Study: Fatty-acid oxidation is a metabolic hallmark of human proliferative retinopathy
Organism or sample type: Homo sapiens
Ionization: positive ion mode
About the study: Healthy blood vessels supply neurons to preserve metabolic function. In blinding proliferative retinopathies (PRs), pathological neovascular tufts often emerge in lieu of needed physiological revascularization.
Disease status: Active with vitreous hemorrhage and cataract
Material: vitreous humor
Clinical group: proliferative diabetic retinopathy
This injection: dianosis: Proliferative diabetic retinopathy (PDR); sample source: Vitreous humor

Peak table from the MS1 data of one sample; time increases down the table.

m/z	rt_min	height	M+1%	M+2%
187.096	2.05	4.0e5	-	-
245.138	2.05	4.0e5	-	-
420.192	2.05	3.6e5	-	-
366.300	2.05	3.4e5	-	-
237.112	2.05	2.9e5	-	-
267.123	2.05	2.9e5	-	-
291.253	2.05	2.5e5	-	-
364.197	2.05	2.0e5	-	-
271.118	2.05	1.8e5	-	-
109.065	2.06	1.7e6	-	-
345.275	2.06	1.7e6	-	-
315.134	2.06	1.5e6	-	-
200.201	2.06	1.5e6	-	-
179.107	2.06	1.5e6	-	-
167.107	2.06	1.4e6	-	-
415.317	2.06	1.4e6	-	-
165.091	2.06	1.3e6	-	-
101.060	2.06	1.3e6	-	-
139.112	2.06	1.3e6	-	-
133.101	2.06	1.3e6	-	-
296.258	2.06	1.2e6	-	-
294.243	2.06	1.2e6	-	-
267.159	2.06	1.1e6	-	-
125.060	2.06	1.1e6	-	-
437.374	2.06	1.0e6	-	-
127.075	2.06	1.0e6	-	-
81.070	2.06	9.8e5	-	-
209.117	2.06	9.4e5	-	-
151.112	2.06	9.4e5	-	-
223.133	2.06	9.2e5	-	-
253.162	2.06	8.7e5	-	-
263.237	2.06	8.6e5	-	-
135.117	2.06	8.5e5	-	-
426.358	2.06	8.4e5	-	-
259.202	2.06	8.1e5	-	-
251.128	2.06	8.0e5	-	-
207.138	2.06	7.9e5	-	-
183.138	2.06	7.6e5	-	-
195.102	2.06	7.6e5	-	-
181.086	2.06	7.3e5	-	-
350.305	2.06	7.1e5	-	-
151.075	2.06	7.0e5	-	-
419.184	2.06	6.9e5	-	-
163.112	2.06	6.8e5	-	-
251.164	2.06	6.8e5	-	-
213.112	2.06	6.8e5	-	-
177.127	2.06	6.7e5	-	-
235.169	2.06	6.6e5	-	-
283.154	2.06	6.5e5	-	-
185.081	2.06	6.5e5	-	-
268.227	2.06	6.5e5	-	-
408.368	2.06	6.5e5	-	-
269.138	2.06	6.5e5	-	-
131.070	2.06	6.4e5	-	-
235.190	2.06	6.4e5	-	-
151.148	2.06	6.3e5	-	-
287.149	2.06	6.3e5	-	-
149.096	2.06	6.2e5	-	-
163.148	2.06	6.0e5	-	-
237.148	2.06	5.9e5	-	-
370.332	2.06	5.7e5	-	-
239.200	2.06	5.6e5	-	-
422.384	2.06	5.6e5	-	-
339.301	2.06	5.0e5	-	-
265.144	2.06	5.0e5	-	-
292.227	2.06	4.9e5	-	-
167.070	2.06	4.9e5	-	-
235.133	2.06	4.8e5	-	-
221.117	2.06	4.8e5	-	-
397.306	2.06	4.7e5	-	-
161.132	2.06	4.7e5	-	-
319.299	2.06	4.7e5	-	-
93.070	2.06	4.7e5	-	-
297.170	2.06	4.7e5	-	-
210.149	2.06	4.7e5	-	-
243.123	2.06	4.5e5	-	-
599.250	2.06	4.5e5	-	-
191.107	2.06	4.4e5	-	-
207.102	2.06	4.4e5	-	-
391.342	2.06	4.4e5	-	-
312.253	2.06	4.3e5	-	-
452.373	2.06	4.3e5	-	-
161.096	2.06	4.2e5	-	-
113.096	2.06	4.1e5	-	-
201.112	2.06	4.0e5	-	-
165.164	2.06	3.9e5	-	-
221.190	2.06	3.9e5	-	-
295.190	2.06	3.8e5	-	-
269.175	2.06	3.8e5	-	-
271.154	2.06	3.8e5	-	-
295.154	2.06	3.7e5	-	-
325.201	2.06	3.7e5	-	-
301.089	2.06	3.7e5	-	-
255.178	2.06	3.5e5	-	-
233.153	2.06	3.5e5	-	-
159.117	2.06	3.5e5	-	-
219.138	2.06	3.4e5	-	-
249.148	2.06	3.4e5	-	-
350.217	2.06	3.2e5	-	-
357.191	2.06	3.2e5	-	-
339.180	2.06	3.2e5	-	-
95.049	2.06	3.2e5	-	-
325.249	2.06	3.2e5	-	-
281.248	2.06	3.2e5	-	-
223.169	2.06	3.2e5	-	-
307.190	2.06	3.2e5	-	-
203.179	2.06	3.1e5	-	-
394.353	2.06	3.1e5	-	-
265.180	2.06	3.1e5	-	-
278.248	2.06	3.1e5	-	-
309.206	2.06	3.1e5	-	-
309.170	2.06	2.9e5	-	-
83.049	2.06	2.9e5	-	-
241.107	2.06	2.9e5	-	-
210.157	2.06	2.8e5	-	-
285.133	2.06	2.8e5	-	-
197.081	2.06	2.6e5	-	-
263.164	2.06	2.6e5	-	-
327.180	2.06	2.6e5	-	-
325.165	2.06	2.5e5	-	-
353.196	2.06	2.5e5	-	-
145.101	2.06	2.3e5	-	-
217.122	2.06	2.1e5	-	-
311.149	2.06	2.1e5	-	-
351.216	2.06	2.0e5	-	-
71.049	2.06	2.0e5	-	-
299.258	2.06	2.0e5	-	-
293.211	2.06	2.0e5	-	-
324.290	2.06	1.9e5	-	-
277.180	2.06	1.9e5	-	-
355.175	2.06	1.8e5	-	-
213.076	2.06	1.8e5	-	-
214.180	2.06	1.9e6	-	-
208.170	2.06	1.8e6	-	-
200.164	2.06	1.7e6	-	-
372.347	2.06	1.7e6	31	-
198.149	2.06	1.6e6	-	-
232.191	2.06	1.6e6	-	-
398.093	2.06	1.4e6	-	-
223.115	2.06	1.4e6	-	-
272.222	2.06	1.2e6	-	-
526.432	2.06	1.2e6	-	-
163.133	2.06	1.2e6	-	-
482.405	2.06	1.1e6	-	-
181.122	2.06	1.0e6	-	-
186.149	2.06	9.8e5	-	-
363.216	2.06	9.7e5	-	-
181.026	2.06	9.5e5	-	-
381.311	2.06	9.2e5	-	-
570.458	2.06	9.1e5	43	-
452.394	2.06	9.1e5	-	-
540.447	2.06	9.0e5	-	-
229.180	2.06	8.7e5	-	-
149.133	2.06	8.7e5	-	-
147.117	2.06	8.2e5	-	-
129.091	2.06	7.7e5	-	-
471.379	2.06	7.6e5	-	-
438.379	2.06	7.4e5	-	-
247.108	2.06	7.3e5	-	-
496.421	2.06	7.2e5	-	-
180.175	2.06	7.2e5	-	-
184.170	2.06	7.0e5	-	-
227.164	2.06	6.8e5	-	-
240.196	2.06	6.8e5	-	-
258.206	2.06	6.7e5	-	-
512.416	2.06	6.5e5	-	-
181.159	2.06	6.4e5	-	-
210.185	2.06	6.4e5	-	-
424.363	2.06	6.3e5	-	-
225.149	2.06	6.1e5	-	-
466.410	2.06	6.1e5	-	-
179.143	2.06	5.9e5	-	-
468.390	2.06	5.9e5	-	-
301.118	2.06	5.8e5	-	-
584.473	2.06	5.5e5	-	-
285.123	2.06	5.4e5	-	-
165.127	2.06	5.3e5	-	-
127.112	2.06	5.2e5	-	-
85.065	2.06	5.1e5	-	-
197.154	2.06	4.8e5	-	-
310.238	2.06	4.8e5	-	-
359.254	2.06	4.7e5	-	-
230.175	2.06	4.7e5	-	-
242.175	2.06	4.5e5	-	-
233.190	2.06	4.5e5	-	-
153.127	2.06	4.3e5	-	-
218.154	2.06	4.2e5	-	-
128.107	2.06	4.1e5	-	-
83.085	2.06	4.0e5	-	-
323.185	2.06	4.0e5	-	-
328.321	2.06	4.0e5	-	-
177.091	2.06	3.9e5	-	-
453.369	2.06	3.9e5	-	-
300.290	2.06	3.7e5	-	-
170.154	2.06	3.6e5	-	-
370.295	2.06	3.6e5	-	-
283.108	2.06	3.5e5	-	-
229.193	2.06	3.5e5	-	-
167.143	2.06	3.4e5	-	-
299.139	2.06	3.4e5	-	-
